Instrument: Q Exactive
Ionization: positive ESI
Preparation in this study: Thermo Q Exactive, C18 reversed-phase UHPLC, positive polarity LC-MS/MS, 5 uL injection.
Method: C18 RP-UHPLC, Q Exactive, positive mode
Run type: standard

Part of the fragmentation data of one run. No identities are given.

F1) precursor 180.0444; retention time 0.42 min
mz,intensity
56.9653,331
97.9917,177
98.9841,146
105.0336,999
106.0365,89
111.9682,129
113.9636,92
116.0018,86
128.9509,89
137.0821,149
140.0684,155
140.0813,38
157.0179,42
158.0167,38

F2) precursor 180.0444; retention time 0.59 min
mz,intensity
56.9653,450
97.9914,227
98.9843,124
105.0335,999
106.0368,83
111.9684,101
113.9638,119
116.0020,171
116.9722,43
121.0646,43
128.9512,53
137.0821,107
140.0682,326
140.0818,48

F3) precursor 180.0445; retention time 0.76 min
mz,intensity
56.9653,812
74.0965,60
97.9913,473
98.9840,210
105.0335,999
106.0366,63
111.9682,168
113.9637,155
116.0018,309
131.9741,46
139.0181,54
139.9633,61
139.9819,48
140.0684,662

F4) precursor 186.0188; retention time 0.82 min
mz,intensity
58.9102,32
59.0608,64
60.0449,38
83.0607,47
84.9598,999
88.0216,43
97.0761,34
102.9703,170
104.0455,158
120.9805,48
125.9859,165
132.9743,36
143.9966,237

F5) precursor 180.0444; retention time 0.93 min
mz,intensity
56.9653,999
97.9914,443
98.9841,257
105.0336,968
106.0371,65
111.9684,212
113.9636,150
116.0020,270
128.9509,57
131.9745,61
137.0822,199
139.9815,79
140.0684,601
146.9608,66

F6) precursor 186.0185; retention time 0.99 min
mz,intensity
59.0119,25
84.9599,999
102.9702,159
104.0454,208
125.9861,129
143.9966,185

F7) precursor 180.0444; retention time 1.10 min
mz,intensity
56.9653,561
97.9913,383
98.9841,127
105.0335,999
106.0368,59
111.9681,144
113.9639,66
116.0019,267
116.9654,51
128.9508,54
137.0821,124
139.9821,129
140.0682,381
140.0804,63

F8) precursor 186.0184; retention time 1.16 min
mz,intensity
59.0609,43
71.9410,43
84.9599,999
102.9703,110
104.0455,297
128.8946,49
143.9965,369

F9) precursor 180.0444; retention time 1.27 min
mz,intensity
56.9652,681
97.9915,453
98.9841,171
105.0335,999
106.0371,32
111.9682,68
113.9638,126
116.0019,211
121.0648,35
128.9508,70
139.9821,161
140.0681,388
146.9617,31
169.9792,32

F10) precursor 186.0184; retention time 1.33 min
mz,intensity
84.9599,999
102.9702,178
104.0455,305
125.9863,146
143.9967,142
148.0931,29

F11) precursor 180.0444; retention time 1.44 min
mz,intensity
56.9653,810
97.9913,467
98.9841,238
105.0335,999
106.0369,98
111.9684,52
113.9638,105
116.0020,282
116.9654,43
116.9726,43
128.9505,143
134.0114,33
139.9820,163
140.0683,367

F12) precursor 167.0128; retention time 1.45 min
mz,intensity
84.9598,999
102.9701,69
102.9891,71
111.0919,66
124.0873,531
126.9720,91
127.0388,290
139.9810,66
142.9667,99
144.9971,231

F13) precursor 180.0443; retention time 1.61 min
mz,intensity
56.9653,999
97.9913,583
98.9840,260
105.0336,949
106.0372,37
113.9635,160
116.0020,284
116.9655,52
120.0526,59
128.9510,52
139.0183,50
139.9814,206
140.0683,363
146.9614,57

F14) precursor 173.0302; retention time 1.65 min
mz,intensity
86.0965,511
89.0129,285
90.9766,499
98.0181,644
112.0289,186
121.0342,198
122.0193,609
130.9666,131
132.0037,225
132.1012,208
145.0353,49
148.9771,177
150.0142,999
173.0303,165

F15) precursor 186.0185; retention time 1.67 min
mz,intensity
60.0449,82
64.0162,121
84.9599,999
88.0217,54
102.9703,107
104.0454,581
125.9864,233
143.9971,132

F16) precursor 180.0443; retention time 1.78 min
mz,intensity
56.9653,999
74.9758,31
97.9913,671
98.9841,350
105.0334,913
106.0368,52
113.9636,171
116.0019,347
120.0146,38
128.9506,104
139.0180,97
139.9812,186
140.0682,463
146.9613,122

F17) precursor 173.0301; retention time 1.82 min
mz,intensity
86.0965,555
89.0127,333
90.9767,540
98.0181,545
112.0290,248
121.0340,335
122.0193,468
125.9608,54
130.9668,99
132.0034,204
132.1017,198
148.9773,167
150.0141,999
173.0304,205

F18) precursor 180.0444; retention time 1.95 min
mz,intensity
56.9653,999
97.9914,612
98.9841,283
105.0335,595
106.0369,34
113.9637,103
116.0021,315
116.9721,29
120.0528,31
128.9510,82
139.0180,135
139.9819,110
140.0679,510
146.9611,50

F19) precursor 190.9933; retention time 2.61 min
mz,intensity
105.9630,51
107.9668,47
116.9661,222
121.9655,53
122.0192,54
128.0193,559
132.0034,157
139.9821,820
150.0141,416
151.0354,165
167.9772,999
168.9774,51
173.0304,190
190.9931,332

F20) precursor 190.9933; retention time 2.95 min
mz,intensity
107.9663,63
116.9661,240
121.9657,124
127.9896,70
128.0190,514
132.0036,120
139.9818,809
146.0299,80
150.0143,944
151.0353,421
154.9689,76
167.9771,999
173.0295,344
190.9931,534

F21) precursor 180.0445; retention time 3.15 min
mz,intensity
56.9653,999
97.9914,626
98.9842,374
105.0335,454
106.0367,25
113.9639,60
116.0018,236
116.9718,72
120.0151,32
128.9507,68
139.0178,227
139.9810,41
140.0682,206
169.9768,49

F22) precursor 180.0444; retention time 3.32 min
mz,intensity
56.9653,999
97.9914,564
98.9842,427
105.0335,384
113.9636,67
116.0017,184
116.9720,77
120.0150,58
128.9509,49
139.0178,211
139.9895,88
140.0682,191
154.9899,28
169.9772,61

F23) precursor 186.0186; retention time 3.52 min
mz,intensity
60.0446,59
64.0162,622
67.9104,51
87.0192,73
88.0217,147
104.0454,999
121.9659,380
144.9821,469
146.0586,107

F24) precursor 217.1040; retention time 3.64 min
mz,intensity
58.0603,46
84.9595,77
127.8255,66
135.0026,474
151.9368,64
158.0025,336
174.9537,119
181.1185,57
217.1049,999

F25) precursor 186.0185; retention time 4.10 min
mz,intensity
60.0448,44
64.0162,483
84.9595,62
88.0218,79
103.0499,58
104.0455,999
120.8997,49
121.9658,430
129.0294,58
144.9821,696
146.0584,89
163.0405,48
167.0140,49
167.8867,52

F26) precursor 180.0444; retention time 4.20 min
mz,intensity
56.9653,999
97.9914,613
98.9842,703
105.0335,409
116.0020,202
116.9719,201
120.0149,86
128.9508,39
139.0178,411
139.9880,385
140.0110,28
140.0683,300
154.9903,35
169.9772,38

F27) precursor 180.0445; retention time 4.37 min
mz,intensity
56.9653,999
97.9914,525
98.9842,713
99.0915,23
105.0335,334
116.0018,170
116.9720,284
120.0148,84
128.9510,68
139.0178,341
139.9881,479
140.0109,41
140.0682,294
169.9781,29

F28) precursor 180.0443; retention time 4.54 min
mz,intensity
56.9653,999
97.9914,565
98.9842,786
99.0914,30
105.0336,342
116.0019,151
116.9720,342
120.0150,94
138.0543,26
139.0180,368
139.9880,696
140.0110,35
140.0683,231
169.9773,86

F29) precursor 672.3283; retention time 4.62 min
mz,intensity
268.0966,999
269.0998,157
286.1069,307
287.1101,50
314.1380,459
315.1413,85

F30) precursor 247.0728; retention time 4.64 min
mz,intensity
72.9375,94
83.0604,436
113.9637,999
124.0871,756
131.9742,259
139.9881,95
154.9901,870
155.0106,104
200.0361,118
212.0447,228
214.0514,106
226.0608,542
227.0600,86
232.0569,121

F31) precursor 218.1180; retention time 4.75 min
mz,intensity
63.8979,27
83.0607,228
90.9769,78
115.1542,30
135.0030,77
153.9378,45
176.9531,136
190.1201,36
218.1181,999

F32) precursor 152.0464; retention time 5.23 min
mz,intensity
87.0042,15
88.0043,63
89.0020,27
97.0095,24
100.0142,19
110.0201,186
111.0202,999
112.0179,410
115.9641,25
120.0255,24
132.0351,46
133.0324,17
138.9800,18
139.9878,21

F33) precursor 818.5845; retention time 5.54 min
mz,intensity
68.0248,47
86.0965,323
124.9990,59
146.9819,368
167.2022,48
184.0734,999
237.9752,57
362.8454,59
594.5673,56
635.7974,59
